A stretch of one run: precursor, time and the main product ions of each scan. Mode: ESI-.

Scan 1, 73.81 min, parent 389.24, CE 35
205.03, 3
275.30, 10
289.26, 11
301.34, 9
343.26, 26
345.18, 4
353.30, 9
371.27, 100
372.38, 7
373.30, 9

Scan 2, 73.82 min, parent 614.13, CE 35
386.37, 100
522.27, 34
523.94, 49
566.93, 93
567.98, 66
569.20, 48
570.18, 87
595.61, 79
599.34, 42
611.74, 32

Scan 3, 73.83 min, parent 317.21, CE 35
299.23, 100

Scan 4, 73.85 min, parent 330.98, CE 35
181.91, 3
236.11, 4
268.05, 18
268.81, 7
286.51, 4
313.32, 100
314.34, 30
315.28, 3

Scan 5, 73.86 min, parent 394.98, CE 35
331.32, 31
332.13, 100
377.23, 5

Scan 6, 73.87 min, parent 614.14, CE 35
399.98, 61
440.39, 62
517.21, 87
557.69, 51
567.66, 61
568.31, 62
570.96, 51
590.82, 83
595.32, 100
596.18, 95

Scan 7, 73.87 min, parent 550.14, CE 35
201.65, 8
219.85, 62
454.30, 100
462.05, 3
504.09, 21
514.24, 62
532.01, 5
532.94, 15

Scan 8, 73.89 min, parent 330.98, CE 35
268.34, 22
269.31, 3
271.40, 3
285.77, 4
313.26, 100
314.30, 29

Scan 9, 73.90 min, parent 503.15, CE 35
251.25, 94
456.43, 46
457.28, 100
458.11, 41
459.43, 37
467.25, 77
474.37, 19
479.96, 33
485.11, 78
485.91, 21

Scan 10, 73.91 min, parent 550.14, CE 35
201.76, 15
219.88, 91
425.19, 6
454.33, 100
504.38, 23
512.66, 4
514.27, 64
526.28, 9
531.61, 4
532.50, 22

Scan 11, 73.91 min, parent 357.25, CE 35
201.18, 4
243.23, 6
271.23, 5
285.27, 7
297.36, 4
299.35, 4
313.20, 5
323.40, 7
339.31, 100
341.23, 10

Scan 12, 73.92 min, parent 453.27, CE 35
200.96, 5
407.36, 100
435.16, 7

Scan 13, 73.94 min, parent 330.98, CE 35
235.97, 4
267.19, 5
268.17, 18
269.12, 6
286.11, 6
313.28, 100
314.35, 26

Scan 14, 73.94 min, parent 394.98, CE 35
331.00, 15
332.12, 100

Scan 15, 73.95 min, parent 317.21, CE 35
299.24, 100
301.14, 3

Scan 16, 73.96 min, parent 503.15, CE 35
251.18, 100
283.19, 24
331.18, 28
435.13, 30
457.21, 78
467.49, 18
468.34, 29
472.12, 22
485.05, 24
485.66, 17

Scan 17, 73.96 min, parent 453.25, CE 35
407.42, 100
417.50, 5
439.16, 5

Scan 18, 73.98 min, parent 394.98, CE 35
331.02, 20
332.06, 100

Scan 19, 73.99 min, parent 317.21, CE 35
299.22, 100
301.30, 3

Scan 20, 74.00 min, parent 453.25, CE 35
406.82, 4
407.45, 100
435.02, 12

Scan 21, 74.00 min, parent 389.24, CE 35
185.13, 4
233.27, 6
261.30, 10
289.33, 9
329.29, 8
343.16, 15
353.21, 16
371.45, 100
372.68, 10
373.48, 10

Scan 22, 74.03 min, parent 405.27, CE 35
341.48, 21
359.31, 100
387.35, 7

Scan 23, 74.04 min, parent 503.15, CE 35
251.17, 37
356.09, 17
448.89, 22
457.05, 100
459.51, 46
461.26, 16
467.31, 31
482.00, 18
485.12, 21
486.23, 20

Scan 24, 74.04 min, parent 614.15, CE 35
281.82, 49
415.24, 39
529.39, 30
540.04, 30
567.61, 42
568.50, 100
574.89, 40
576.99, 24
594.23, 23
597.42, 45

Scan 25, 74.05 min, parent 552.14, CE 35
203.83, 15
221.79, 45
454.34, 30
455.69, 14
456.35, 100
495.09, 15
505.92, 18
515.59, 11
516.39, 23
533.97, 24

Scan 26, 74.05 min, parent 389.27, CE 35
185.20, 4
199.18, 6
215.28, 5
261.29, 7
275.23, 8
289.23, 13
343.31, 27
371.30, 100
372.35, 20
373.30, 11

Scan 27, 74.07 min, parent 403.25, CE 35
341.37, 28
359.31, 100
387.20, 12

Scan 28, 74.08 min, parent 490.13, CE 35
444.32, 3
454.20, 100

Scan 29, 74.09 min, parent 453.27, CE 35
200.89, 3
407.37, 100
435.05, 4

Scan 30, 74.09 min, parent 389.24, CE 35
261.36, 7
275.26, 16
289.25, 8
325.21, 8
331.08, 8
343.24, 20
353.41, 7
371.35, 100
372.33, 10
373.29, 8

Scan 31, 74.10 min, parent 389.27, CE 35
129.09, 6
261.28, 5
289.25, 6
315.31, 4
325.41, 11
343.29, 19
344.12, 5
371.27, 100
372.44, 18
373.34, 7

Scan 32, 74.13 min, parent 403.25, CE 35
303.65, 4
335.35, 3
339.35, 86
357.26, 100
359.95, 4
367.37, 9
385.19, 32
387.55, 5

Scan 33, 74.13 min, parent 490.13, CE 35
452.41, 4
454.21, 100

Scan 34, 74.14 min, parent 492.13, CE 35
445.33, 12
446.43, 4
454.24, 39
455.31, 44
456.25, 100

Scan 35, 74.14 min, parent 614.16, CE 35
344.02, 46
482.16, 51
518.27, 80
552.33, 44
568.73, 53
569.91, 46
572.97, 100
578.18, 64
595.62, 60
596.38, 94

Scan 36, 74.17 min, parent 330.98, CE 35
181.01, 26
234.79, 12
237.28, 4
270.36, 4
285.14, 20
286.40, 4
295.37, 3
312.11, 6
313.35, 100
331.08, 15

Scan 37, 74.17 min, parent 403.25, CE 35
331.08, 4
339.29, 55
341.54, 6
357.17, 100
359.36, 6
367.31, 6
383.08, 4
385.33, 24
387.40, 7

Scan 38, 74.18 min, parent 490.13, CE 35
452.49, 4
454.29, 100

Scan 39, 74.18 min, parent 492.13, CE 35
445.45, 10
454.23, 49
455.25, 38
456.25, 100

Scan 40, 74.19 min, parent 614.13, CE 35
313.30, 31
416.86, 41
556.72, 36
567.38, 83
568.14, 49
571.00, 66
578.60, 27
596.11, 100
597.09, 65
613.77, 65

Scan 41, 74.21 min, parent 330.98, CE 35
118.82, 3
181.03, 34
234.94, 4
285.15, 17
311.04, 3
312.13, 5
313.26, 100
315.41, 4
331.17, 8

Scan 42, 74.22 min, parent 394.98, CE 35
331.03, 100

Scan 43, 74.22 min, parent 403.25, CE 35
307.19, 6
335.00, 5
339.32, 95
343.18, 4
357.15, 100
357.97, 4
359.36, 4
365.29, 6
384.39, 4
385.24, 19

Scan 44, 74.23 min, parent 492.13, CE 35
445.44, 7
446.29, 5
453.73, 7
454.35, 38
455.25, 39
456.23, 100

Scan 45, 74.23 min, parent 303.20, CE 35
285.21, 100
287.25, 3

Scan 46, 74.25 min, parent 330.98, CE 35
181.08, 9
235.09, 5
263.22, 3
269.34, 6
285.13, 18
313.18, 100
314.35, 8
331.06, 7

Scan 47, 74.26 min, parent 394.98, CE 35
331.02, 100

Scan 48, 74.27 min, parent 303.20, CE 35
285.20, 100

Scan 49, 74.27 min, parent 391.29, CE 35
275.40, 3
293.20, 3
327.43, 26
337.23, 6
345.24, 100
347.16, 5
354.21, 4
373.28, 26
374.00, 4

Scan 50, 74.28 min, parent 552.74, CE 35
203.79, 11
219.83, 11
221.83, 50
456.28, 100
457.40, 14
505.88, 9
506.50, 8
514.20, 7
516.23, 17
534.23, 7

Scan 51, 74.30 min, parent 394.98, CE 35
331.02, 100

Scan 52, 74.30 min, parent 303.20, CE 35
285.23, 100
287.32, 4

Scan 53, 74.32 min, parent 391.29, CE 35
291.19, 5
322.92, 5
327.36, 21
331.33, 3
345.26, 100
347.18, 7
373.39, 17

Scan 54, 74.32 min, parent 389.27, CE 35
233.26, 5
246.95, 12
261.13, 8
275.26, 11
289.27, 7
343.19, 16
353.22, 7
371.30, 100
372.39, 5
373.30, 16

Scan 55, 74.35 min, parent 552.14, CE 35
204.03, 15
221.16, 12
221.91, 68
454.28, 21
456.26, 100
506.17, 28
514.05, 18
515.74, 31
516.52, 13
533.77, 17

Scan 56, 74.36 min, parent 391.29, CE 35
263.12, 6
323.01, 6
327.37, 33
331.11, 7
333.49, 6
345.33, 100
355.28, 14
356.24, 7
373.03, 23
374.20, 7

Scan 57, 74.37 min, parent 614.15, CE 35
305.26, 42
516.37, 38
525.12, 30
545.36, 41
551.53, 28
559.03, 53
567.61, 50
568.38, 28
577.55, 100
596.19, 69

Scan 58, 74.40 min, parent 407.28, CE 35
311.05, 22
329.29, 5
339.44, 4
343.41, 26
361.18, 45
371.01, 8
389.33, 100

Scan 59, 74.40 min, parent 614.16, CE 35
350.17, 24
417.17, 42
472.51, 38
530.22, 34
549.43, 32
553.45, 29
568.02, 63
577.39, 23
578.40, 50
595.85, 100

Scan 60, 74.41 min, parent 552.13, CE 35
203.76, 15
219.89, 9
221.78, 85
456.21, 100
483.82, 10
506.08, 21
506.88, 10
514.41, 21
516.22, 23
537.15, 8

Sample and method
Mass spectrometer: LTQ-FT (Thermo Fisher Scientific)
Sample: blank injection
Dataset: LC-MS analysis of parsley
